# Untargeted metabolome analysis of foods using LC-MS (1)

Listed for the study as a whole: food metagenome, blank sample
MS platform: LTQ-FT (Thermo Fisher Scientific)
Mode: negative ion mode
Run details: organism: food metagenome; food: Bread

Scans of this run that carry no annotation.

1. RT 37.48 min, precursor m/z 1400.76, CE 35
medium [5-30%]: [1382.38]
large [30-100%]: [1208.24 1312.65 1320.87 1338.74 1355.15 1356.56 1363.14 1370.82 1379.53]

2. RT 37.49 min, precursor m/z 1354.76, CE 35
medium [5-30%]: [663.51 664.56 707.36 888.56 904.58 1240.64]
large [30-100%]: [1015.53 1016.60 1257.65 1258.64]

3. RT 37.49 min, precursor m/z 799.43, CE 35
medium [5-30%]: [500.29 526.38 566.48 583.49 599.49 751.35]
large [30-100%]: [623.40 653.37 769.48 781.60]

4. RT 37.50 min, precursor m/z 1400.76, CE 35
large [30-100%]: [1001.33 1109.06 1221.58 1287.70 1311.48 1362.89 1365.41 1369.16 1379.25 1383.56]

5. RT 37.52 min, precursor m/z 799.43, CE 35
medium [5-30%]: [356.31 500.37 526.43 566.36 599.40 751.52]
large [30-100%]: [623.49 653.40 769.52 781.45]

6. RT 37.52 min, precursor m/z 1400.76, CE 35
medium [5-30%]: [1053.97 1188.48 1338.59 1354.91 1367.76]
large [30-100%]: [1314.74 1345.21 1345.81 1379.91 1382.83]

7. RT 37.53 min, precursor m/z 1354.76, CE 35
small [0-5%]: [661.45 1240.66 1312.41]
medium [5-30%]: [663.48 707.43 887.65 903.55 1239.74]
large [30-100%]: [1015.54 1257.61]

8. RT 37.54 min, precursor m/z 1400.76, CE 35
medium [5-30%]: [1272.70]
large [30-100%]: [996.03 1248.02 1274.87 1298.17 1320.31 1357.63 1379.08 1380.98 1383.38]

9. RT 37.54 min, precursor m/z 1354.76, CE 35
medium [5-30%]: [663.48 664.41 887.77 903.54 1240.72 1333.13]
large [30-100%]: [1015.53 1016.61 1257.67 1258.73]

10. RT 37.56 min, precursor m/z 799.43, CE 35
medium [5-30%]: [566.41 599.43]
large [30-100%]: [429.29 500.36 526.40 623.54 653.39 751.43 769.48 781.49]

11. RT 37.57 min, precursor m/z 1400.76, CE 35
large [30-100%]: [569.44 739.43 1078.42 1239.70 1314.55 1347.32 1377.81 1380.05 1380.66 1383.47]

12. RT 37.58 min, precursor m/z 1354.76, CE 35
medium [5-30%]: [663.50 707.49 887.50 903.50 1239.66 1240.63]
large [30-100%]: [1015.57 1016.67 1257.66 1258.64]
